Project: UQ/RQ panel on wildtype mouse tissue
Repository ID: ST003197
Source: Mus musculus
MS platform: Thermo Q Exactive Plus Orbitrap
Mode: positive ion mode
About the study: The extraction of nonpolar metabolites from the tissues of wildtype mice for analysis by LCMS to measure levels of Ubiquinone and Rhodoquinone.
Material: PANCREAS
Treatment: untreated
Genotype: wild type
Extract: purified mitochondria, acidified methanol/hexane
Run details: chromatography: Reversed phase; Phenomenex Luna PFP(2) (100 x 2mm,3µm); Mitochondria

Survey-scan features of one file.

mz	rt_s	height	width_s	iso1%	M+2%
831.563	53	3.3e4	2	-	-
929.583	53	3.3e4	1	-	-
824.619	53	5.0e4	2	-	-
816.571	53	6.1e4	16	-	-
771.562	53	4.1e4	1	-	-
773.479	53	8.8e4	1	-	-
828.543	53	3.5e4	2	53	-
878.536	53	5.7e4	1	-	-
815.548	53	4.4e4	7	-	-
854.565	53	4.0e4	1	-	-
718.556	54	8.4e4	1	-	-
798.572	54	6.3e4	3	-	-
863.541	54	5.5e4	2	77	-
893.475	54	3.5e4	2	-	-
882.508	54	3.5e4	1	-	-
874.719	55	5.6e4	3	-	-
826.587	55	4.5e4	2	-	-
892.455	55	5.0e4	2	-	-
873.561	55	3.5e4	2	-	-
773.622	55	3.4e4	1	-	-
826.573	55	5.2e4	1	-	-
674.507	55	4.7e4	2	45	-
912.557	55	4.3e4	5	-	-
708.488	55	7.4e4	3	48	-
788.857	55	3.9e4	1	-	-
772.595	55	9.2e4	20	-	-
828.558	56	3.9e4	4	70	88
824.626	56	3.7e4	2	-	-
892.480	56	4.4e4	1	-	-
878.525	56	6.0e4	1	-	-
760.809	56	4.0e4	1	-	-
890.436	56	1.0e5	2	-	-
630.459	56	4.5e4	1	-	-
815.547	56	3.5e4	3	-	-
864.620	57	5.3e4	1	-	-
935.525	57	3.1e4	3	-	-
892.461	57	4.5e4	1	-	-
890.464	57	9.6e4	1	-	-
770.569	57	5.7e4	3	-	-
854.586	57	4.3e4	8	-	-
